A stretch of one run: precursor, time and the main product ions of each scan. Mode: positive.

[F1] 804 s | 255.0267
strong (>30%): 109.0990 111.9448 116.9701 123.0445 132.9443 140.9636 143.0791 151.0125 155.0878 165.9529 173.0007 175.0436 175.9850 178.9708 179.9467 185.9829 189.0821 194.1878 201.9838 205.0791 208.1634 216.9677 217.0089 225.9423 235.0226 244.9261
medium (5-30%): 135.1196 167.9693

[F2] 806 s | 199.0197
strong (>30%): 113.9948 116.9669 120.9910 122.9845 123.9891 138.9921 141.0040 150.9978 157.0153 175.0266 177.0386 178.0320
medium (5-30%): 57.0568 98.9810 99.0840 115.0022 135.9887 148.9673 158.0141 159.0175 160.9500 168.9769

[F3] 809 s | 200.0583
strong (>30%): 101.9798 113.9991 115.0407 115.0855 116.0355 117.0282 120.9713 120.9931 122.9891 125.1065 128.9990 134.9831 137.0679 138.9931 139.0206 140.0104 141.0026 151.0027 151.0614 157.0193 159.0195 171.9107 175.0260 176.0246 193.0301
medium (5-30%): 117.0094 121.0698 177.0367

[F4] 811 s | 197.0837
strong (>30%): 120.9880 138.9920 139.0075 157.0211
medium (5-30%): 87.9666 90.9182 107.0132 107.0262 117.0972 121.9848 128.9945 129.0216 132.9443 146.0109 149.9552 152.0514 159.0165 175.0284 176.0220 177.0349

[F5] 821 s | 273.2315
strong (>30%): 114.0012 128.9357 136.9591 139.0488 145.9869 154.9738 157.0123 157.9991 170.9725 171.1443 173.0269 184.9474 191.0166 193.0080 198.1101 198.9955 203.0659 203.9803 211.0075 214.9785 217.0153 229.2063 234.9463 235.0239
medium (5-30%): 160.0271 165.9709 178.1888

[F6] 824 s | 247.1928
strong (>30%): 135.0923 148.9648 158.9538 159.9289 185.9856 200.1042 209.0028 210.9555 240.0074
medium (5-30%): 134.1427 135.1173 140.8525 148.0552 149.0256 154.9812 165.9709 167.9693 167.9900 194.8610

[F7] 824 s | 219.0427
strong (>30%): 134.1058 134.9832 135.9632 136.9601 154.9738 168.9743 172.9955 175.9982 180.0349 194.9958 201.0345
medium (5-30%): 116.9830
weak (<5%): 167.1024

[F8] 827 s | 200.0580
strong (>30%): 89.9604 117.9711 120.9889 122.9842 134.9785 138.9958 139.9939 141.0004 155.0283 157.0114 159.0196 161.0157 175.0270 176.0273
medium (5-30%): 117.0132 158.0016 177.0234 177.0326 177.0385 181.0726 196.0562

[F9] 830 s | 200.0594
strong (>30%): 87.9647 96.9675 105.9801 113.9991 116.9697 117.0089 120.9926 122.9835 134.9785 139.0003 139.9963 141.0025 145.1176 147.0253 157.0126 158.9889 159.0214 162.1847 171.0115 175.0272 177.0356 186.1892 193.0412
medium (5-30%): 94.9805 130.9506 176.0273

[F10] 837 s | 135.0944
strong (>30%): 121.1267 131.0440

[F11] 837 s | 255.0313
strong (>30%): 86.0856 99.1118 125.1599 134.9878 137.1354 140.9588 142.0385 144.0429 167.0033 167.9616 175.0594 175.1647 182.9658 195.0180 198.9938 199.9916 200.9949 217.0074 219.0039 220.9911 234.0075 235.0329 236.0306
medium (5-30%): 116.0093 156.1282 183.9553 217.0292 217.1612

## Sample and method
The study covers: Acropora, Porites
Instrument: maXis
Material: coral or algae tissue disc
Transect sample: E
Setting: Vostok island
Extract: 70% methanol
Method: maXis qTOF positive mode
Data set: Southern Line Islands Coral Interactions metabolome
